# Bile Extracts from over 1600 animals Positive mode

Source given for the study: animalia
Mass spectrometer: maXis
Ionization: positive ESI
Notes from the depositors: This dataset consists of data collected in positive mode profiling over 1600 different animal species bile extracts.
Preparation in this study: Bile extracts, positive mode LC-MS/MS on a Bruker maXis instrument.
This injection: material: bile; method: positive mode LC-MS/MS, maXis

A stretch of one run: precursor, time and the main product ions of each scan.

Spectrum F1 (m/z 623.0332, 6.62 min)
m/z  Relative intensity
184.074  198
204.978  46
269.940  71
289.950  63
290.927  62
291.943  70
309.952  51
311.950  49
329.961  51
331.954  134
349.957  48
351.931  59
351.965  117
352.949  68
353.959  69
393.970  230
413.977  92
415.970  178
455.994  178
457.981  64
475.991  222
477.988  394
540.006  999
541.011  101
557.951  47
558.013  301
559.029  49
623.036  997

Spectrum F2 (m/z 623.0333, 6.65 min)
m/z  Relative intensity
184.074  165
269.944  65
274.938  45
287.942  44
289.942  116
290.929  53
291.937  50
311.943  46
329.961  80
331.960  152
349.967  44
351.960  79
353.955  82
354.945  45
393.971  252
395.969  55
411.980  82
413.972  198
415.974  189
416.964  52
455.986  208
457.985  124
475.995  256
477.988  390
540.007  999
541.011  118
558.017  269
623.034  805

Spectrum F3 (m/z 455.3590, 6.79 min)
m/z  Relative intensity
130.067  143
144.084  324
156.083  62
158.100  60
167.076  68
168.082  500
169.089  66
170.097  90
182.094  108
184.073  528
185.077  60
188.066  112
210.093  66
213.076  46
214.087  91
228.109  57
313.267  109
378.315  280
380.335  50
382.343  492
383.347  117
384.345  66
392.327  245
393.316  72
420.315  59
438.333  999
439.338  253
455.359  58

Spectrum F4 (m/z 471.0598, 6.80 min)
m/z  Relative intensity
125.004  60
184.076  999
185.074  81
328.962  44
344.977  156
345.968  42
346.974  112
347.969  91
348.964  45
417.035  82
418.007  47
468.342  46
469.374  79

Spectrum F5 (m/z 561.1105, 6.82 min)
m/z  Relative intensity
135.117  43
154.053  47
165.101  39
184.073  539
223.059  114
225.043  81
225.068  109
227.043  47
245.055  40
246.048  55
247.143  41
248.055  56
285.017  44
286.002  65
288.054  47
299.062  118
300.062  103
301.061  199
302.062  83
356.066  45
357.066  45
358.057  69
359.030  43
365.304  57
425.274  40
426.266  85
446.282  39
561.109  999

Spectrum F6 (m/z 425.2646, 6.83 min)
m/z  Relative intensity
121.108  23
125.005  30
137.052  26
140.113  31
158.101  26
184.075  360
185.083  31
185.132  27
207.059  30
214.141  28
221.061  37
247.093  39
267.260  23
281.130  54
309.125  34
324.288  69
325.285  37
343.205  28
365.179  60
365.195  71
366.198  26
367.200  55
368.327  32
369.193  45
390.340  50
391.357  37
423.375  25
425.264  999

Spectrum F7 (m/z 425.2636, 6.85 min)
m/z  Relative intensity
95.093  34
109.108  34
112.993  44
114.062  34
125.001  49
145.026  40
149.127  37
184.074  501
185.084  58
191.181  31
266.282  70
278.280  91
281.133  42
320.271  33
321.170  33
324.290  467
325.292  127
343.196  41
347.281  31
361.204  60
363.203  35
365.188  107
390.326  39
391.343  43
422.339  37
423.237  36
423.382  36
425.267  999

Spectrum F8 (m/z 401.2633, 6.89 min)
m/z  Relative intensity
105.076  49
107.089  48
131.087  64
133.105  57
145.102  46
160.115  52
171.113  48
175.153  78
184.075  282
199.072  87
199.152  40
211.156  56
223.145  53
227.174  40
264.269  40
311.232  77
313.190  46
327.072  47
331.218  52
398.374  185
399.307  999
399.377  116
401.260  520

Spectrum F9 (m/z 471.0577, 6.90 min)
m/z  Relative intensity
104.114  64
124.995  70
137.046  44
158.057  46
167.060  64
184.073  999
185.080  98
223.064  55
225.040  44
328.958  50
344.969  192
345.974  68
346.971  319
347.971  228
348.956  51
359.030  43
361.040  46
362.011  44
364.991  42
401.256  46
415.033  48
417.033  66
468.364  53
471.055  231

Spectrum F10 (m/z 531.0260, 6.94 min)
m/z  Relative intensity
108.055  54
153.046  59
155.004  68
162.023  53
165.099  49
184.073  999
195.005  61
197.132  54
213.167  67
219.173  66
226.050  46
337.254  58
344.297  46
399.328  47
421.001  50
462.275  49
471.247  57
476.998  139
478.007  115
478.146  47
479.001  138
487.279  71
493.037  75
502.266  50
528.397  73
529.405  69
529.445  68
531.028  259

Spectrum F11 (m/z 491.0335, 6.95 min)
m/z  Relative intensity
104.114  59
125.001  109
137.050  86
184.073  999
185.073  51
187.138  45
392.368  59
393.373  40
400.983  43
404.942  44
418.993  103
419.996  69
458.987  53
476.002  69
489.388  118

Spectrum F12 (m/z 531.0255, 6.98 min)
m/z  Relative intensity
97.035  63
98.984  58
125.004  140
130.051  58
135.122  75
138.067  81
184.074  999
187.148  85
203.080  60
215.131  85
322.198  60
323.196  61
338.261  63
341.281  64
360.277  83
369.337  63
383.216  62
429.245  60
462.262  92
474.253  70
476.991  60
496.346  63
528.421  72
528.476  78
529.225  61
529.333  110
529.400  164
529.434  214

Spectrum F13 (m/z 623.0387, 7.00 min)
m/z  Relative intensity
165.096  120
184.073  135
245.947  51
274.935  53
287.947  82
289.946  111
291.938  81
309.953  50
331.947  116
351.954  68
352.945  53
353.944  60
373.971  55
393.966  148
395.962  44
411.987  49
413.973  111
415.972  152
455.986  169
457.966  68
475.993  232
477.990  409
478.991  62
540.008  967
541.006  126
558.016  303
621.080  418
623.033  999

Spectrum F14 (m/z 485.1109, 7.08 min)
m/z  Relative intensity
167.058  14
184.075  159
185.076  12
207.032  13
209.032  23
223.065  91
224.063  78
225.045  205
226.048  99
227.042  151
228.037  18
229.024  27
282.046  10
283.054  27
285.016  19
286.011  16
287.009  32
288.005  15
299.060  92
300.017  11
300.059  67
301.058  217
302.059  61
303.058  21
342.303  10
357.058  22
483.435  11
485.110  999

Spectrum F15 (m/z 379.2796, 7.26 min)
m/z  Relative intensity
107.088  11
112.075  13
130.071  10
149.015  16
166.164  11
182.123  11
184.077  21
185.132  15
195.107  16
203.020  10
237.158  12
238.167  11
264.269  37
265.252  10
268.300  12
287.267  11
291.150  17
308.253  11
310.225  12
314.260  10
337.180  12
339.215  14
350.272  12
350.301  12
352.302  10
377.286  18
377.393  15
379.278  999

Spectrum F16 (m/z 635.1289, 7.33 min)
m/z  Relative intensity
109.103  67
137.048  64
168.092  57
184.076  361
207.139  58
221.147  60
223.060  52
225.052  130
226.039  62
228.028  50
245.225  50
248.157  51
299.011  50
299.055  130
300.065  101
301.059  162
302.051  71
349.007  55
356.081  59
357.061  60
358.059  55
361.207  50
379.287  67
418.984  90
534.978  50
633.172  134
633.434  69
635.127  999

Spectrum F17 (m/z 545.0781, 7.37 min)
m/z  Relative intensity
104.112  145
119.087  34
146.982  47
167.053  61
168.057  52
169.054  59
184.073  402
185.079  42
188.072  26
339.285  27
341.314  33
400.992  30
402.989  90
403.972  60
404.967  42
418.984  62
420.004  56
420.991  312
421.994  180
422.989  53
461.229  40
483.255  57
484.257  32
485.257  120
487.273  46
491.052  33
543.371  27
545.079  999

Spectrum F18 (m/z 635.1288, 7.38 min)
m/z  Relative intensity
184.074  48
223.066  56
224.070  25
225.052  56
226.042  21
227.036  31
228.033  20
283.045  20
285.002  25
286.011  14
287.020  21
299.057  83
300.058  55
301.059  87
302.059  42
305.014  17
355.074  47
356.065  62
357.061  80
358.063  26
359.006  16
361.018  25
362.019  14
375.076  17
420.990  17
633.081  15
633.181  25
635.129  999

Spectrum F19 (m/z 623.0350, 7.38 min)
m/z  Relative intensity
184.073  81
267.932  42
289.944  93
290.935  92
291.933  47
292.924  38
331.952  160
333.950  63
351.955  79
352.935  50
353.958  62
391.973  45
393.969  218
411.976  51
413.980  179
415.973  126
455.989  258
457.986  74
475.991  214
477.986  351
478.962  53
493.996  42
540.004  957
541.009  125
558.010  293
621.079  226
623.035  999

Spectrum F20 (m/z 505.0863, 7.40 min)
m/z  Relative intensity
147.066  61
149.048  122
167.057  438
168.057  75
169.054  96
182.130  47
184.075  251
225.046  85
285.012  42
299.066  47
344.967  43
345.982  40
400.986  229
401.980  95
402.925  84
402.962  168
403.963  48
418.993  999
419.995  382
420.994  215
421.984  72
502.429  67
503.438  57

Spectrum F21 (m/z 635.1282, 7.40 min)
m/z  Relative intensity
104.110  16
167.058  26
184.076  115
223.060  50
224.063  31
225.058  48
226.047  16
227.006  18
227.046  25
284.033  20
298.085  22
299.053  64
300.050  24
301.062  49
302.060  48
351.220  28
352.236  18
355.070  23
356.084  57
357.063  68
358.063  22
374.080  31
375.090  21
420.994  34
431.090  20
478.949  21
632.482  23
635.130  999

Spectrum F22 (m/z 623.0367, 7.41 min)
m/z  Relative intensity
184.075  147
269.938  66
287.948  59
289.947  52
290.929  61
291.924  59
329.961  54
331.955  112
351.954  68
352.944  48
353.954  76
373.968  56
393.923  58
393.963  209
413.974  152
415.973  189
455.985  244
457.982  103
475.991  242
477.988  433
478.989  59
496.004  63
540.007  874
541.013  168
558.012  359
559.026  68
621.070  284
623.033  999

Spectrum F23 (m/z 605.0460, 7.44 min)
m/z  Relative intensity
149.059  45
151.053  49
167.059  226
168.036  33
168.060  40
169.061  48
184.072  97
225.045  41
228.041  33
325.213  61
339.290  29
351.228  44
397.371  39
460.945  47
461.959  50
462.943  176
463.943  149
464.939  85
478.949  47
479.944  53
480.897  42
480.959  262
481.959  74
482.953  64
551.022  69
552.014  108
569.017  34
605.042  999

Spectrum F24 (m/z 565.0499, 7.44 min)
m/z  Relative intensity
149.046  322
167.057  999
168.052  142
169.053  85
184.075  340
195.001  57
211.099  61
219.178  54
225.043  97
274.191  55
299.056  60
339.221  56
344.980  104
345.320  81
359.025  58
460.866  51
460.950  493
461.947  436
462.930  148
463.920  62
478.965  835
479.965  548
480.958  237
481.900  51
481.976  54
533.989  71
534.973  60
563.384  52

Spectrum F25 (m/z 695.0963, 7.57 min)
m/z  Relative intensity
105.119  20
146.983  20
167.073  22
168.044  30
169.057  19
184.075  159
185.077  22
223.067  52
224.067  29
225.048  103
227.046  35
239.096  43
247.180  23
301.063  24
357.061  21
365.298  63
366.307  20
415.024  40
416.026  28
417.049  21
418.025  28
420.981  22
534.972  29
577.537  20
639.105  23
692.447  24
693.119  20
695.096  999

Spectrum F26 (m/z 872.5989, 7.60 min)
m/z  Relative intensity
184.075  89
689.533  999
690.537  416
691.539  112
813.527  843
814.531  355
815.531  103
872.601  598

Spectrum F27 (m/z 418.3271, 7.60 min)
m/z  Relative intensity
98.993  16
117.061  14
120.078  18
132.102  15
136.074  12
137.049  13
146.984  66
149.100  12
154.084  94
155.014  40
163.109  12
184.052  17
184.077  86
198.222  12
199.145  13
203.045  13
221.055  65
225.055  21
268.293  12
286.250  12
305.241  36
321.140  92
360.262  14
372.256  14
402.963  12
416.284  23
416.341  15
418.326  999

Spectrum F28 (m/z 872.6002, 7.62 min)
m/z  Relative intensity
184.075  86
689.533  999
690.537  461
691.538  115
813.527  782
814.529  379
815.534  93
872.601  568

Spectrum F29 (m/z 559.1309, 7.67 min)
m/z  Relative intensity
223.065  44
224.063  22
225.046  61
226.045  27
227.040  41
228.042  6
267.005  5
268.997  6
281.054  7
283.051  6
285.010  25
286.009  16
287.008  40
288.011  13
299.063  35
300.064  31
301.060  52
302.060  18
303.015  6
303.052  7
305.017  6
355.067  13
356.071  20
357.066  55
358.070  24
359.063  10
375.083  6
559.130  999

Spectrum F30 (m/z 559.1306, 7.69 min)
m/z  Relative intensity
207.036  8
223.065  48
224.066  21
225.047  63
226.049  32
227.043  56
228.041  14
229.023  9
268.996  8
285.008  23
286.009  18
287.007  48
288.006  13
299.060  42
300.061  40
301.060  61
302.060  21
303.021  9
303.062  11
304.019  7
305.014  12
355.068  23
356.069  30
357.069  64
358.067  30
359.066  16
373.097  8
559.130  999

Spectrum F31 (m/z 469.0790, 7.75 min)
m/z  Relative intensity
135.116  46
137.047  78
159.088  57
160.095  43
167.057  79
184.071  364
185.080  67
187.040  134
188.074  90
223.069  122
224.065  94
225.046  211
226.036  118
227.036  247
323.084  47
324.290  69
326.289  56
343.020  112
344.983  41
354.353  43
359.041  81
361.027  48
370.336  54
431.070  49
432.083  43
466.342  56
467.438  50
469.078  999

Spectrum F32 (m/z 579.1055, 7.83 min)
m/z  Relative intensity
147.064  45
149.047  277
167.056  999
168.060  170
169.058  79
184.071  41
225.041  91
239.093  196
240.099  42
299.060  174
300.059  47
341.010  45
359.027  144
360.035  46
418.995  249
419.997  117
420.997  73
458.971  78
475.005  209
475.998  120
476.997  85
492.997  46

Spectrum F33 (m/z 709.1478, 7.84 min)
m/z  Relative intensity
104.119  39
135.004  47
149.052  49
167.060  79
184.074  263
185.074  35
223.067  49
225.035  43
225.060  55
226.048  50
227.042  37
239.097  41
283.055  33
285.000  43
299.064  41
300.051  54
328.226  34
355.043  33
355.082  33
356.065  88
357.068  77
360.023  33
506.335  41
526.455  47
527.398  53
705.469  42
706.089  33
709.154  999

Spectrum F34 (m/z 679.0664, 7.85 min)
m/z  Relative intensity
149.046  17
167.057  75
168.054  17
169.054  13
184.074  38
239.098  11
240.094  12
300.067  12
419.989  13
420.982  17
462.925  15
480.956  14
481.952  10
534.977  14
535.973  47
536.969  132
537.922  18
537.974  40
538.969  25
553.978  26
554.981  48
555.949  16
555.976  22
556.977  13
625.004  17
625.041  40
626.046  19
679.064  999

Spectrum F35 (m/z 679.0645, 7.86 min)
m/z  Relative intensity
149.047  19
167.055  68
168.060  19
169.051  32
184.076  50
239.102  17
240.093  10
359.027  11
419.990  19
420.974  23
480.966  23
534.915  11
534.956  18
535.927  13
535.970  41
536.835  15
536.968  121
537.972  53
538.907  11
538.969  24
553.987  14
554.973  39
555.972  27
556.960  11
619.111  15
625.037  24
626.046  26
679.065  999

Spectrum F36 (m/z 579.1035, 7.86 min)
m/z  Relative intensity
147.069  114
149.049  137
167.058  999
168.059  163
169.036  76
169.051  78
184.073  114
221.084  63
225.052  50
239.096  105
240.097  60
281.047  57
299.006  53
299.060  134
300.063  91
359.030  118
360.032  63
361.034  70
364.337  100
418.992  208
419.993  91
420.999  73
458.939  50
458.975  82
474.952  89
475.008  134
476.976  59
477.004  67

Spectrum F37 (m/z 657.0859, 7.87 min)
m/z  Relative intensity
147.066  77
149.048  152
167.058  776
168.058  120
184.072  99
223.063  193
225.043  341
227.038  60
239.094  322
299.062  287
344.967  77
359.020  62
400.986  101
415.038  140
418.993  241
420.001  145
420.996  61
460.941  96
478.962  235
480.954  63
534.832  86
534.966  999
535.970  406
536.965  324
537.952  130
552.979  338
553.962  86
554.980  132

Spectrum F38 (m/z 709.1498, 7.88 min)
m/z  Relative intensity
167.052  10
169.055  11
184.074  108
185.083  10
223.064  35
224.058  33
225.055  23
227.045  23
285.022  13
286.013  12
299.062  46
300.065  26
301.063  32
302.052  16
303.056  11
304.021  10
355.009  10
355.071  34
356.068  26
357.066  55
358.068  21
359.024  14
360.017  11
361.028  19
377.087  11
431.082  14
707.180  18
709.149  999

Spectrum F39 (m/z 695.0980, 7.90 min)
m/z  Relative intensity
146.978  56
184.077  146
204.084  35
224.058  62
225.048  157
226.060  42
264.271  38
286.022  37
299.053  58
300.059  33
301.046  56
339.188  37
339.291  42
356.069  37
361.026  67
365.150  60
415.330  33
419.992  44
512.445  58
514.425  119
514.454  200
536.959  48
560.262  58
638.458  118
639.459  38
693.094  46
693.122  47
695.094  999

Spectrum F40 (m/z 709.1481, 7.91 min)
m/z  Relative intensity
176.077  13
184.075  170
185.078  13
223.063  51
225.041  20
225.065  25
226.042  28
227.023  15
264.269  16
285.023  13
287.012  13
299.061  40
300.062  47
301.069  23
355.070  37
356.066  82
357.069  92
358.071  17
359.026  18
361.022  25
373.093  13
375.085  27
431.076  16
437.203  16
485.260  13
707.137  19
707.187  53
709.145  999

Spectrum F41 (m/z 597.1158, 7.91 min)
m/z  Relative intensity
149.045  113
167.057  481
168.057  82
184.078  160
223.065  253
225.044  526
281.053  102
283.035  88
285.017  106
298.992  86
299.060  999
300.061  263
301.056  156
326.963  142
343.001  83
344.977  771
345.974  214
346.971  159
357.049  81
359.023  243
400.989  103
401.981  82
415.038  352
416.031  150
417.031  165
418.998  378
419.980  102
475.015  94

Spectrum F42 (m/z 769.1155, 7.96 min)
m/z  Relative intensity
184.074  999
185.076  48
769.119  277

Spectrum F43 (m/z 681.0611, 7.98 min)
m/z  Relative intensity
184.074  527
185.081  114
186.083  62
301.064  44
678.973  119
679.067  999
681.057  462

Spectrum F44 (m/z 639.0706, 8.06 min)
m/z  Relative intensity
147.066  78
149.049  124
167.056  999
168.061  90
169.050  92
184.068  119
221.079  60
225.044  58
239.102  191
240.096  71
329.243  64
355.258  136
400.978  70
418.987  241
420.010  77
460.946  127
478.965  137
518.938  87
534.966  642
535.964  553
536.968  247
537.914  63
552.984  314
553.976  118
554.982  102
555.982  75
636.412  58
637.118  79

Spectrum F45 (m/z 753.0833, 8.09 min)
m/z  Relative intensity
146.985  137
167.059  67
184.073  999
223.059  55
225.043  51
299.061  118
300.061  55
301.072  45
540.471  84
551.503  58
573.474  60
609.978  40
697.486  69
751.065  44
753.084  570

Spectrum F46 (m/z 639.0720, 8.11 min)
m/z  Relative intensity
147.066  72
149.047  171
150.048  47
167.056  999
168.058  138
169.051  55
184.071  47
225.046  66
239.098  190
299.060  155
359.026  45
400.996  69
418.997  183
419.987  80
460.956  46
478.950  85
480.949  57
519.940  45
534.971  984
535.966  451
536.966  417
537.961  100
538.934  45
552.976  349
553.975  194
554.978  92
555.970  49

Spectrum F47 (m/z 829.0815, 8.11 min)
m/z  Relative intensity
146.982  191
184.073  999
185.080  90
627.536  46
649.512  170
650.519  44
773.481  69
829.085  608

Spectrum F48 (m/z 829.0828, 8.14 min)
m/z  Relative intensity
146.985  120
184.072  999
185.077  116
649.519  200
773.500  99
829.086  490

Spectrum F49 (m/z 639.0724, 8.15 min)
m/z  Relative intensity
167.057  99
534.971  146
536.934  44
536.970  50
552.968  54
635.147  90
636.017  44
636.146  999
637.142  603

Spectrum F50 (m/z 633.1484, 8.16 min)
m/z  Relative intensity
167.056  8
223.065  29
224.063  15
225.051  24
226.045  10
227.039  16
285.009  21
286.006  13
287.005  23
299.060  29
300.059  21
301.059  33
302.055  11
303.023  7
355.066  37
356.069  29
357.067  57
358.065  20
359.030  10
359.050  9
360.030  11
361.025  20
362.022  7
372.101  6
373.091  10
375.086  6
431.084  6
633.148  999

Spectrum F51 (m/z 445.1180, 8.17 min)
m/z  Relative intensity
147.065  100
148.072  74
149.047  219
165.092  167
167.055  999
168.055  209
184.074  97
219.156  74
223.068  199
225.042  603
226.045  192
239.093  91
285.006  83
299.035  80
299.061  113
300.058  75
341.016  112
342.015  79
342.996  280
343.995  73
344.976  379
345.950  74
359.026  722
360.031  220
362.023  81
400.321  120
401.322  96
442.431  69
